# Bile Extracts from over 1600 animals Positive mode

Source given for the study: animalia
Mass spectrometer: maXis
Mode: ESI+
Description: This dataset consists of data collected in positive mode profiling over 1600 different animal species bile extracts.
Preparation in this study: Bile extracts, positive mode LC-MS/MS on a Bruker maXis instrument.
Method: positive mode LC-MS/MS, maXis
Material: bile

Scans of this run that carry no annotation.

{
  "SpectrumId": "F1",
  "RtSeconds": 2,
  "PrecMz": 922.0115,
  "ms2": [[301.144,17],[302.151,8],[353.132,5],[492.881,5],[789.932,6],[922.020,100]]
}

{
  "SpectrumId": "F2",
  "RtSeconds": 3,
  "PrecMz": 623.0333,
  "ms2": [[289.942,7],[331.953,13],[351.962,9],[393.972,21],[413.977,14],[415.971,13],[455.985,21],[457.988,7],[475.994,22],[477.990,40],[540.006,100],[541.010,14],[558.017,31],[623.033,99]]
}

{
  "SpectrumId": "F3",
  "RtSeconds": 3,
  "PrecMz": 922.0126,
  "ms2": [[301.137,29],[318.968,5],[339.210,5],[790.001,6],[922.012,100]]
}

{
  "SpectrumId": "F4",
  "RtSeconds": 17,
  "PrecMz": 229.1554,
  "ms2": [[96.085,3],[98.064,6],[114.058,8],[114.093,4],[126.085,3],[142.058,6],[142.088,85],[143.089,4],[158.048,3],[168.106,3],[170.084,4],[174.134,3],[187.108,3],[229.157,100]]
}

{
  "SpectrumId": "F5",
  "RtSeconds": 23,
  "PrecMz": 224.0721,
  "ms2": [[98.051,7],[99.067,6],[110.073,100],[111.080,40],[112.087,14],[119.022,6],[121.063,6],[128.085,9],[138.023,17],[150.067,6],[154.019,8],[192.044,73],[206.132,6],[222.081,16]]
}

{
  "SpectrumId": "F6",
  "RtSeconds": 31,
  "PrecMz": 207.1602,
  "ms2": [[108.996,5],[109.076,5],[119.060,4],[120.061,7],[126.054,4],[136.116,5],[148.061,4],[150.105,100],[151.108,12],[159.093,7],[160.087,7],[164.122,36],[165.098,6],[191.119,4]]
}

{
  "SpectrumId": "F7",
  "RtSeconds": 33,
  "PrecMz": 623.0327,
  "ms2": [[289.944,9],[291.937,7],[331.955,11],[351.961,10],[393.971,25],[413.979,16],[415.973,15],[455.988,22],[475.992,27],[477.990,45],[540.006,100],[541.013,16],[558.017,39],[623.033,95]]
}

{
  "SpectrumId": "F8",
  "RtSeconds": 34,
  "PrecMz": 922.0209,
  "ms2": [[298.034,5],[319.040,6],[398.002,6],[442.015,6],[809.000,6],[814.932,6],[922.020,100]]
}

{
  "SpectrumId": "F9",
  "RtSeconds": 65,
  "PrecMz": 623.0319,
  "ms2": [[331.956,13],[351.960,8],[353.954,7],[393.972,23],[413.975,17],[415.971,16],[455.988,20],[457.981,6],[475.998,22],[477.990,39],[540.008,100],[541.011,12],[558.014,35],[623.034,91]]
}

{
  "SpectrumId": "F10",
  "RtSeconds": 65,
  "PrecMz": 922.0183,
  "ms2": [[301.136,12],[506.002,5],[790.996,6],[900.788,5],[922.016,100]]
}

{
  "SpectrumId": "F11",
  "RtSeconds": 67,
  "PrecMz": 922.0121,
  "ms2": [[301.133,7],[302.140,5],[354.109,6],[460.976,5],[665.568,5],[748.905,5],[790.000,8],[922.013,100]]
}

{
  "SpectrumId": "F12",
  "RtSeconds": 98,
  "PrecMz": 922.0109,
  "ms2": [[118.968,3],[301.147,14],[302.147,3],[303.030,5],[547.000,3],[637.982,3],[677.027,4],[677.952,4],[789.927,3],[922.008,100]]
}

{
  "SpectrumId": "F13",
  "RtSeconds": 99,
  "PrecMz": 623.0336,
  "ms2": [[287.946,7],[331.954,12],[351.960,10],[393.971,25],[413.977,15],[415.975,20],[455.989,19],[457.984,7],[475.992,29],[477.991,40],[540.007,100],[541.011,12],[558.013,33],[623.033,88]]
}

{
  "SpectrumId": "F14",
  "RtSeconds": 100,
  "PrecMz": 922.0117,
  "ms2": [[277.024,4],[301.148,18],[677.961,5],[922.014,100]]
}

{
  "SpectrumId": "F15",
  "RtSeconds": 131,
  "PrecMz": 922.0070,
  "ms2": [[300.111,5],[301.044,4],[301.138,11],[562.021,4],[769.979,4],[922.015,100]]
}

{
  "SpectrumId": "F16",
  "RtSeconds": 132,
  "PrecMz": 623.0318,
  "ms2": [[289.943,8],[331.952,10],[351.962,11],[393.971,25],[413.975,18],[415.975,14],[455.987,19],[457.983,7],[475.994,28],[477.991,42],[540.006,100],[541.010,15],[558.018,29],[623.032,91]]
}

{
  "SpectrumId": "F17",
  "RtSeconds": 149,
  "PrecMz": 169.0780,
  "ms2": [[107.049,2],[115.056,14],[116.060,4],[119.906,1],[141.062,2],[142.066,3],[167.014,1],[167.060,1],[169.078,100]]
}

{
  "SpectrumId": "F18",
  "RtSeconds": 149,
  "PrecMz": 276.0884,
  "ms2": [[95.063,8],[105.070,8],[108.026,12],[108.045,59],[110.064,10],[122.075,14],[124.086,100],[149.018,7],[156.012,65],[174.034,8],[186.038,17],[198.092,11],[204.042,86],[213.113,22]]
}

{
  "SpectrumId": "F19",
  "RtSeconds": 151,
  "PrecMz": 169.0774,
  "ms2": [[115.056,17],[116.059,3],[117.058,1],[140.051,2],[141.043,2],[142.065,6],[160.077,1],[165.013,1],[169.077,100]]
}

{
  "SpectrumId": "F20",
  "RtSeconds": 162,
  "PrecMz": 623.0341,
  "ms2": [[289.944,8],[331.954,9],[351.961,10],[393.969,24],[413.978,15],[415.972,17],[455.987,20],[457.980,8],[475.996,22],[477.990,40],[540.006,100],[541.009,12],[558.018,33],[623.032,86]]
}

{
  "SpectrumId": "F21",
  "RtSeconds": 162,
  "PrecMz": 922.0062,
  "ms2": [[217.083,5],[225.159,5],[301.073,34],[301.127,8],[302.088,6],[303.022,5],[476.143,5],[481.526,5],[636.053,5],[789.815,5],[922.019,100]]
}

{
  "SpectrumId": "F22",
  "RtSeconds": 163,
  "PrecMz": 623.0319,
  "ms2": [[289.943,10],[331.952,12],[351.960,8],[393.968,23],[413.976,14],[415.975,14],[455.988,18],[475.993,21],[477.988,29],[478.981,6],[540.007,100],[541.006,11],[558.019,36],[623.030,74]]
}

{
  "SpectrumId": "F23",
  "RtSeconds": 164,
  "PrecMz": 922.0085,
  "ms2": [[166.035,6],[255.063,5],[298.948,5],[301.068,22],[301.117,13],[301.154,7],[302.064,8],[520.131,5],[536.565,5],[622.006,8],[641.038,5],[736.012,5],[838.721,5],[922.014,100]]
}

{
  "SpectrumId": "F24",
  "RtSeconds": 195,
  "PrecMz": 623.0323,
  "ms2": [[289.941,7],[331.954,15],[351.958,9],[393.973,23],[413.980,14],[415.974,14],[455.987,23],[457.981,6],[475.994,23],[477.990,40],[540.005,100],[541.012,12],[558.018,29],[623.031,89]]
}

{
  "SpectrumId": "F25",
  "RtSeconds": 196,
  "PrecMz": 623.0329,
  "ms2": [[289.943,7],[331.953,10],[351.960,9],[393.971,24],[413.976,10],[415.972,17],[455.987,20],[457.981,7],[475.995,24],[477.989,38],[540.005,100],[541.001,11],[558.017,37],[623.031,94]]
}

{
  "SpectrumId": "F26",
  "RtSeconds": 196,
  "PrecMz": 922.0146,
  "ms2": [[293.123,6],[301.124,12],[303.138,6],[677.962,6],[789.992,7],[922.009,100]]
}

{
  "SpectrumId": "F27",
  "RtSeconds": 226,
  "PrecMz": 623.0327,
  "ms2": [[287.951,7],[331.952,11],[351.960,8],[353.954,8],[393.973,25],[413.975,19],[415.973,16],[455.987,17],[475.994,28],[477.990,38],[540.006,100],[541.009,14],[558.018,35],[623.031,91]]
}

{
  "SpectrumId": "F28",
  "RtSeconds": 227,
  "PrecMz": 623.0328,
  "ms2": [[331.953,12],[351.957,8],[393.970,24],[413.978,15],[415.973,15],[455.987,21],[457.983,7],[475.995,27],[477.990,39],[478.982,7],[540.008,100],[541.010,14],[558.015,38],[623.031,84]]
}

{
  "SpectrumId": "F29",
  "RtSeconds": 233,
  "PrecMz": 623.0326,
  "ms2": [[289.941,7],[331.953,10],[351.962,8],[393.971,24],[413.977,15],[415.975,14],[455.988,22],[457.981,7],[475.995,22],[477.988,42],[540.006,100],[541.009,12],[558.017,34],[623.033,94]]
}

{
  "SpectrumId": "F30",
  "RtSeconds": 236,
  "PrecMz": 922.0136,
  "ms2": [[138.070,5],[211.111,6],[236.115,6],[299.138,6],[301.117,5],[407.072,8],[453.292,6],[471.286,7],[472.318,9],[612.763,5],[618.312,14],[634.247,6],[644.023,6],[922.010,100]]
}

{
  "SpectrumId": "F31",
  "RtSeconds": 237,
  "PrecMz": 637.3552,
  "ms2": [[458.318,9],[476.291,6],[494.343,11],[512.346,100],[513.348,36],[514.342,6],[556.359,11],[601.334,8],[602.338,6],[619.303,6],[619.352,13],[634.303,9],[635.264,7],[635.305,13]]
}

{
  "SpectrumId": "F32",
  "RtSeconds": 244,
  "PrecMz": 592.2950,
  "ms2": [[126.023,8],[148.004,12],[238.077,14],[251.180,11],[253.195,18],[271.204,12],[375.266,8],[411.286,8],[467.279,7],[469.288,100],[470.295,22],[500.281,11],[518.296,10],[536.303,7]]
}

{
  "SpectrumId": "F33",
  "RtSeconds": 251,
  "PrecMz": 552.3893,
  "ms2": [[145.103,14],[157.102,14],[159.118,14],[211.149,21],[251.181,26],[252.184,14],[253.192,15],[379.299,52],[380.299,41],[397.306,100],[398.309,52],[399.311,20],[415.314,61],[416.324,33]]
}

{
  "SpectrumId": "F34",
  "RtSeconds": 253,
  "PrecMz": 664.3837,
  "ms2": [[156.103,23],[198.052,20],[216.063,100],[217.068,15],[218.066,10],[253.191,10],[420.321,23],[438.330,38],[439.353,14],[456.344,53],[457.340,15],[474.355,90],[475.365,26],[492.363,44]]
}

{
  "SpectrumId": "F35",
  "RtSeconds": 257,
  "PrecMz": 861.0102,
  "ms2": [[238.075,26],[255.211,22],[271.206,14],[502.298,54],[503.302,19],[520.308,55],[521.310,17],[538.319,47],[539.323,14],[556.329,78],[557.333,26],[574.339,100],[575.344,33],[576.343,11]]
}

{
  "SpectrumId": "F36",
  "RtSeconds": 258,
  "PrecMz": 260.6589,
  "ms2": [[126.023,100],[143.086,13],[145.098,10],[159.125,15],[171.121,23],[173.133,11],[183.115,11],[197.130,12],[198.136,10],[199.150,11],[225.164,14],[227.181,16],[253.195,72],[254.200,17]]
}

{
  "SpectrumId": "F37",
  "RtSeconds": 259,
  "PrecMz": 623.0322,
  "ms2": [[289.945,6],[331.954,12],[351.961,8],[393.971,22],[413.976,14],[415.972,13],[455.986,16],[457.984,6],[475.993,20],[477.990,38],[540.005,91],[541.006,12],[558.017,31],[623.030,100]]
}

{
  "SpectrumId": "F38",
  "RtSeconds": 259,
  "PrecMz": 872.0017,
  "ms2": [[238.076,28],[255.213,24],[271.204,16],[471.306,100],[472.310,34],[502.297,52],[520.308,52],[538.321,38],[556.330,55],[557.333,19],[574.339,69],[575.338,22],[596.321,93],[597.326,30]]
}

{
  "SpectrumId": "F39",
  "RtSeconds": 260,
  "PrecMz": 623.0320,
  "ms2": [[289.945,8],[331.953,13],[351.961,11],[393.971,25],[413.977,17],[415.972,16],[455.988,21],[457.983,7],[475.993,25],[477.989,43],[540.005,100],[541.009,12],[558.017,38],[623.031,98]]
}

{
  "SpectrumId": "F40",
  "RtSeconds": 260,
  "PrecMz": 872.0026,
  "ms2": [[238.075,26],[255.212,22],[471.308,100],[472.311,28],[502.300,51],[503.303,16],[520.308,51],[538.320,40],[556.332,63],[557.331,20],[574.341,66],[575.344,23],[596.322,93],[597.323,32]]
}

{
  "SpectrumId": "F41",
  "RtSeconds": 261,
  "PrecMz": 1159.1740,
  "ms2": [[471.306,16],[502.298,11],[520.310,12],[538.321,15],[556.331,42],[557.333,15],[574.340,100],[575.344,37],[576.336,12],[596.323,53],[597.325,18],[919.632,9],[1022.662,9],[1044.644,11]]
}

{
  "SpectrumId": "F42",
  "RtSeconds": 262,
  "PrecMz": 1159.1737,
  "ms2": [[238.078,7],[471.307,14],[502.298,8],[520.308,8],[538.315,14],[556.331,41],[557.334,12],[574.339,100],[575.343,34],[576.338,10],[596.322,50],[597.326,15],[1022.660,7],[1044.641,11]]
}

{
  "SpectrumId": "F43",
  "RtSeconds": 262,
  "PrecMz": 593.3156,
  "ms2": [[253.196,8],[255.211,8],[271.206,6],[377.284,3],[395.291,6],[396.294,2],[413.305,3],[453.297,4],[471.306,100],[472.310,16],[502.293,7],[520.310,5],[558.253,2],[576.266,5]]
}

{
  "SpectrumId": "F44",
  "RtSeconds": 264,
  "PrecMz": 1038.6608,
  "ms2": [[238.075,54],[253.196,22],[255.213,36],[271.206,36],[502.297,100],[503.301,35],[520.308,82],[521.311,25],[538.319,60],[539.323,38],[556.331,98],[557.335,21],[574.344,85],[575.347,22]]
}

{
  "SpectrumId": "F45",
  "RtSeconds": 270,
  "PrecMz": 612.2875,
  "ms2": [[149.131,3],[253.194,9],[559.265,3],[569.238,4],[570.250,3],[572.259,3],[584.288,3],[592.265,4],[594.229,6],[594.265,8],[594.288,9],[595.304,3],[610.263,18],[612.289,100]]
}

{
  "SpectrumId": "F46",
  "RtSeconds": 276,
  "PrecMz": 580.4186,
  "ms2": [[132.103,13],[148.005,100],[244.155,16],[251.180,22],[253.192,23],[377.283,32],[395.293,14],[417.277,13],[435.285,13],[453.298,16],[508.379,27],[542.291,32],[560.301,20],[578.314,26]]
}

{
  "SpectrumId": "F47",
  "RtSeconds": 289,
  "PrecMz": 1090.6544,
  "ms2": [[238.076,9],[379.300,4],[397.310,4],[504.312,100],[505.317,32],[506.308,7],[522.325,64],[523.326,22],[524.321,7],[540.334,27],[541.339,10],[558.345,24],[559.350,7],[580.328,3]]
}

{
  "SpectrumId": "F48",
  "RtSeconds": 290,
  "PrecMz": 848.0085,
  "ms2": [[504.313,72],[505.317,23],[506.313,7],[522.325,42],[523.327,14],[526.298,6],[540.334,16],[544.306,9],[558.348,11],[562.315,22],[563.323,6],[580.327,100],[581.333,33],[582.330,9]]
}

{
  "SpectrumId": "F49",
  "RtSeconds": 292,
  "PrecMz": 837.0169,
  "ms2": [[379.298,7],[380.299,2],[504.312,100],[505.316,32],[506.314,9],[507.319,2],[522.323,87],[523.327,28],[524.325,9],[540.335,19],[541.339,7],[542.333,2],[558.343,7],[559.347,3]]
}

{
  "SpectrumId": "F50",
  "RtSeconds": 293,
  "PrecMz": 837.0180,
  "ms2": [[379.298,9],[380.300,3],[504.314,100],[505.316,31],[506.312,10],[507.319,3],[522.324,98],[523.328,33],[524.325,9],[525.330,2],[540.337,15],[541.339,5],[558.345,6],[559.345,2]]
}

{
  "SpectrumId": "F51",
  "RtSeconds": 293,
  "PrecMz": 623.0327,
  "ms2": [[289.944,8],[331.953,12],[351.961,8],[393.971,20],[413.979,14],[415.973,14],[455.988,19],[457.981,7],[475.995,23],[477.990,39],[540.007,99],[541.008,12],[558.017,32],[623.033,100]]
}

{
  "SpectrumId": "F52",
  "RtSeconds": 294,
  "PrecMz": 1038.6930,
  "ms2": [[379.299,9],[380.301,3],[409.310,6],[427.319,7],[445.329,8],[504.313,100],[505.317,31],[506.313,9],[522.323,92],[523.327,29],[524.326,8],[540.334,12],[541.340,4],[558.344,5]]
}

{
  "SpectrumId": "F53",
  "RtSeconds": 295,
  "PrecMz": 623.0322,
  "ms2": [[289.943,6],[331.953,10],[351.962,7],[393.971,22],[413.974,12],[415.976,13],[455.987,25],[457.983,5],[475.993,25],[477.990,36],[540.007,88],[541.011,11],[558.017,32],[623.033,100]]
}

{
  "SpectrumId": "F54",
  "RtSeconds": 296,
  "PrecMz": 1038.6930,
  "ms2": [[379.299,11],[380.300,4],[409.312,5],[427.321,5],[445.331,8],[504.313,100],[505.317,32],[506.317,9],[522.323,84],[523.327,30],[524.327,8],[540.335,11],[558.341,4],[588.388,9]]
}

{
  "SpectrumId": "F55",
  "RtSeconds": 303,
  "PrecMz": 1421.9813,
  "ms2": [[471.307,3],[487.202,3],[487.304,52],[488.305,24],[489.317,100],[490.322,27],[491.321,5],[933.667,4],[953.633,12],[954.637,9],[955.469,3],[955.650,57],[956.648,32],[957.649,11]]
}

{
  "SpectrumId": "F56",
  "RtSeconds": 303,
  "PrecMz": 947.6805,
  "ms2": [[145.086,39],[255.212,37],[271.207,53],[283.245,41],[395.293,86],[409.304,100],[413.308,79],[427.318,85],[428.330,36],[431.313,39],[445.329,96],[471.312,50],[487.297,81],[499.309,34]]
}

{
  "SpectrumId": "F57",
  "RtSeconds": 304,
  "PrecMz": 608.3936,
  "ms2": [[146.118,49],[147.125,5],[211.140,2],[213.173,2],[253.188,6],[255.210,9],[363.303,4],[381.318,2],[395.281,3],[399.325,2],[409.314,4],[410.310,4],[606.327,3],[608.393,100]]
}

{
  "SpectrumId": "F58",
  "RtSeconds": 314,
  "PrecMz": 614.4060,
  "ms2": [[120.082,40],[166.089,100],[251.179,46],[253.198,64],[260.128,25],[271.204,41],[279.206,20],[359.274,22],[377.282,44],[395.298,25],[542.351,23],[543.368,21],[560.366,20],[612.290,19]]
}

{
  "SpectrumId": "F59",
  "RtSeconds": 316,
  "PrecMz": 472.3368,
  "ms2": [[194.881,2],[255.208,3],[281.213,2],[287.200,3],[384.104,2],[395.267,2],[407.296,3],[441.311,3],[443.313,2],[469.296,13],[470.249,3],[470.289,9],[470.390,2],[472.338,100]]
}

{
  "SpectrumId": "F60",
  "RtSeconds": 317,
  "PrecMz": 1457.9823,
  "ms2": [[443.315,3],[461.324,4],[462.329,2],[479.334,10],[480.339,5],[501.317,100],[502.320,29],[503.324,5],[957.664,1],[958.672,1],[979.648,33],[980.651,20],[981.654,7],[982.660,2]]
}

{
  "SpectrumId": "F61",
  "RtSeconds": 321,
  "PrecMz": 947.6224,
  "ms2": [[393.282,2],[395.292,3],[413.307,2],[469.292,100],[470.293,26],[471.304,13],[472.246,2],[472.313,5],[472.350,3],[499.308,2],[501.319,25],[502.320,6],[503.306,4],[558.386,2]]
}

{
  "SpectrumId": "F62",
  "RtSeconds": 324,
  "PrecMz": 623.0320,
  "ms2": [[245.938,7],[331.955,13],[351.962,8],[393.970,17],[413.976,13],[415.974,18],[455.985,19],[457.981,6],[475.992,26],[477.991,48],[540.006,100],[541.010,11],[558.019,34],[623.032,99]]
}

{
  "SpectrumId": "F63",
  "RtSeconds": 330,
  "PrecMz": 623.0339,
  "ms2": [[289.944,8],[331.954,10],[351.959,9],[393.970,26],[413.977,17],[415.971,15],[455.988,25],[457.987,7],[475.992,24],[477.989,45],[540.006,100],[541.009,11],[558.015,36],[623.032,91]]
}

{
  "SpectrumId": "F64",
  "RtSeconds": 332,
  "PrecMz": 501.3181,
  "ms2": [[97.107,4],[121.098,4],[145.102,8],[172.124,4],[173.139,5],[184.070,5],[184.083,6],[185.140,4],[209.152,4],[250.114,4],[251.172,4],[439.277,4],[499.243,4],[501.318,100]]
}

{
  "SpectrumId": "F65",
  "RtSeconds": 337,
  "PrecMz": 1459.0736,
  "ms2": [[409.310,4],[427.319,8],[445.331,10],[463.341,16],[464.346,5],[481.351,37],[482.355,11],[503.333,100],[504.337,14],[961.699,26],[962.701,16],[963.708,6],[983.680,44],[984.684,13]]
}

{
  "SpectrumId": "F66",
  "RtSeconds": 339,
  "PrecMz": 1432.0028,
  "ms2": [[471.307,100],[472.310,29],[473.313,5],[481.351,5],[503.333,26],[504.337,7],[539.295,5],[929.674,10],[930.679,10],[931.675,5],[951.654,63],[952.657,39],[953.663,12],[987.617,5]]
}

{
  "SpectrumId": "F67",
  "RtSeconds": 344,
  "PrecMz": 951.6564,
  "ms2": [[395.292,3],[396.298,2],[413.303,2],[427.322,2],[429.281,7],[447.291,7],[471.307,100],[472.310,32],[473.318,8],[501.327,2],[503.334,25],[504.336,8],[505.296,25],[506.299,6]]
}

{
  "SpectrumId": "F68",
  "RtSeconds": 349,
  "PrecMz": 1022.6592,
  "ms2": [[238.074,18],[253.197,49],[255.213,33],[271.205,42],[377.277,19],[395.293,49],[396.301,17],[413.308,27],[502.297,100],[503.305,29],[520.314,46],[538.321,28],[556.323,35],[574.340,47]]
}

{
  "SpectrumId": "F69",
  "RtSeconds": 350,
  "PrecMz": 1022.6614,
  "ms2": [[238.073,27],[253.195,41],[255.212,39],[271.208,41],[377.285,20],[395.293,71],[396.299,25],[413.307,31],[502.298,100],[503.306,35],[520.307,42],[538.316,25],[556.328,40],[574.342,47]]
}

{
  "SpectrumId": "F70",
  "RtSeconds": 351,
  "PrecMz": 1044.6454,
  "ms2": [[395.280,5],[471.299,5],[560.354,4],[561.273,6],[563.245,4],[563.297,4],[578.322,6],[594.303,4],[919.392,5],[919.631,100],[920.496,4],[920.632,68],[921.645,12],[922.615,5]]
}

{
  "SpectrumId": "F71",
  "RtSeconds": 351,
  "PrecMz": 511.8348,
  "ms2": [[126.023,33],[145.104,21],[159.116,20],[213.167,24],[253.197,83],[255.211,83],[271.206,34],[283.243,36],[377.283,45],[395.295,100],[396.300,21],[413.302,34],[471.310,37],[502.304,45]]
}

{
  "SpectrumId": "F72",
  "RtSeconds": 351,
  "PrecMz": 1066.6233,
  "ms2": [[449.265,9],[471.300,11],[485.316,11],[503.343,16],[585.346,11],[604.372,8],[616.342,9],[617.367,31],[618.361,8],[621.978,8],[622.040,14],[920.594,10],[920.641,10],[1066.631,100]]
}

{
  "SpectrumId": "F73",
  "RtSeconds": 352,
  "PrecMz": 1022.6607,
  "ms2": [[238.076,27],[253.194,59],[255.212,42],[271.207,45],[377.286,26],[395.291,100],[396.297,25],[413.304,49],[502.298,100],[503.303,30],[520.309,46],[538.316,28],[556.328,28],[574.339,38]]
}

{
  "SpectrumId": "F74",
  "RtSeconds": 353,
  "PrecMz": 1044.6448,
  "ms2": [[255.211,26],[283.244,34],[409.315,41],[410.310,23],[427.320,27],[485.314,30],[503.337,14],[527.334,22],[585.345,43],[585.402,14],[586.348,29],[919.629,100],[920.636,65],[921.638,15]]
}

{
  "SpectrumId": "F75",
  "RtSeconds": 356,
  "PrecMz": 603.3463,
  "ms2": [[113.064,6],[140.070,23],[161.136,5],[184.066,6],[470.309,5],[485.230,11],[485.324,100],[486.326,20],[487.335,8],[489.323,6],[503.334,10],[524.358,5],[573.279,5],[603.350,35]]
}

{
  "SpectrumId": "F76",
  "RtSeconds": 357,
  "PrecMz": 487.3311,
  "ms2": [[97.101,6],[104.112,5],[138.054,6],[183.126,6],[207.013,5],[213.163,5],[299.067,6],[299.155,6],[301.018,5],[315.165,5],[425.232,6],[430.251,5],[485.326,76],[487.332,100]]
}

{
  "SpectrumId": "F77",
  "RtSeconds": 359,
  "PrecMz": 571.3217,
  "ms2": [[126.024,5],[140.071,32],[199.148,4],[238.076,5],[253.200,6],[255.215,6],[453.210,10],[453.294,100],[454.302,25],[455.303,7],[471.312,10],[503.329,23],[504.315,5],[571.318,24]]
}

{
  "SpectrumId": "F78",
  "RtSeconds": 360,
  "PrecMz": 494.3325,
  "ms2": [[104.104,7],[143.086,6],[171.113,4],[175.139,4],[184.074,24],[211.149,4],[252.183,5],[407.293,4],[453.224,5],[453.297,32],[454.305,8],[471.305,100],[472.311,18],[473.314,5]]
}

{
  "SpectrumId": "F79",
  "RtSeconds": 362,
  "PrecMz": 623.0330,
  "ms2": [[289.939,8],[291.939,7],[331.952,11],[393.969,27],[413.975,12],[415.971,18],[455.983,21],[457.981,10],[475.996,21],[477.988,45],[540.007,100],[541.002,12],[558.016,34],[623.032,94]]
}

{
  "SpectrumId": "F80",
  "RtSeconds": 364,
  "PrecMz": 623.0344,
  "ms2": [[290.929,6],[331.953,12],[351.960,12],[353.953,7],[393.972,26],[413.980,17],[415.970,12],[455.990,16],[475.993,25],[477.991,45],[540.007,100],[541.007,10],[558.018,38],[623.034,75]]
}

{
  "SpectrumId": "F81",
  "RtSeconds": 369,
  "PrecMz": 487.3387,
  "ms2": [[105.072,2],[161.125,2],[174.104,2],[175.041,2],[184.075,3],[255.211,3],[271.210,2],[273.215,3],[309.110,2],[395.290,2],[442.316,2],[449.296,2],[485.323,13],[487.340,100]]
}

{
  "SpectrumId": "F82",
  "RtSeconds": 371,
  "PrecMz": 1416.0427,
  "ms2": [[429.336,2],[487.338,100],[488.341,30],[489.345,5],[505.349,2],[951.691,14],[952.693,9],[953.696,3]]
}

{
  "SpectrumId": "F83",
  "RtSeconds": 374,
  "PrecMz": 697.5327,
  "ms2": [[145.103,3],[157.125,6],[213.163,10],[223.172,9],[241.197,5],[255.210,13],[379.295,7],[380.300,4],[411.325,100],[412.328,36],[413.335,4],[429.337,20],[430.337,9],[487.341,5]]
}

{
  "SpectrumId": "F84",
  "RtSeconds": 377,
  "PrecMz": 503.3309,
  "ms2": [[133.108,6],[145.103,6],[147.112,4],[157.103,3],[161.131,4],[171.122,4],[184.075,3],[199.150,4],[213.154,4],[227.172,4],[253.189,4],[255.207,5],[501.375,5],[503.334,100]]
}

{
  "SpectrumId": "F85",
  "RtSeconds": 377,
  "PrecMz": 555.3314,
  "ms2": [[117.053,5],[135.123,5],[161.098,7],[241.192,12],[254.190,6],[283.216,5],[397.302,5],[412.189,6],[476.315,6],[487.237,8],[487.338,100],[488.340,36],[497.295,8],[553.407,7]]
}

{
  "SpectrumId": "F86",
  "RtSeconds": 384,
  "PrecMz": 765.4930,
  "ms2": [[184.075,7],[185.085,1],[301.141,42],[302.143,8],[487.338,100],[488.199,1],[488.341,31],[489.343,6]]
}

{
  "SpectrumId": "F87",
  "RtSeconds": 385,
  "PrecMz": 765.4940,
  "ms2": [[184.075,11],[185.078,2],[301.141,40],[302.142,8],[303.150,2],[319.149,1],[485.308,2],[487.132,1],[487.338,100],[488.211,2],[488.260,3],[488.342,27],[489.259,1],[489.338,7]]
}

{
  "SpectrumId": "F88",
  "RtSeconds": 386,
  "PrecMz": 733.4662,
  "ms2": [[184.073,7],[301.140,26],[302.147,4],[397.302,2],[398.310,2],[455.311,100],[456.237,3],[456.315,31],[457.320,4],[458.304,1],[473.323,2],[496.339,2]]
}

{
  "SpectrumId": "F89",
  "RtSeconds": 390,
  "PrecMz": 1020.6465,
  "ms2": [[236.062,20],[253.195,100],[254.198,29],[255.207,12],[271.205,88],[272.211,32],[395.297,19],[413.307,11],[502.301,21],[518.289,28],[520.310,14],[536.306,13],[538.301,11],[554.319,18]]
}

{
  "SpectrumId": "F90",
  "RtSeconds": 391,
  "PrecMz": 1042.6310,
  "ms2": [[253.194,9],[255.220,6],[455.323,7],[574.328,9],[576.299,9],[577.313,5],[594.307,22],[595.312,10],[919.228,6],[919.448,8],[919.634,100],[920.638,42],[921.634,18],[1042.622,10]]
}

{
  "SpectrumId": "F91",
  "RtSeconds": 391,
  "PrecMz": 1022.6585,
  "ms2": [[238.074,18],[253.195,49],[255.210,48],[271.206,43],[377.286,17],[395.294,56],[396.297,18],[413.305,32],[502.298,100],[503.299,35],[520.308,45],[538.318,27],[556.330,41],[574.343,28]]
}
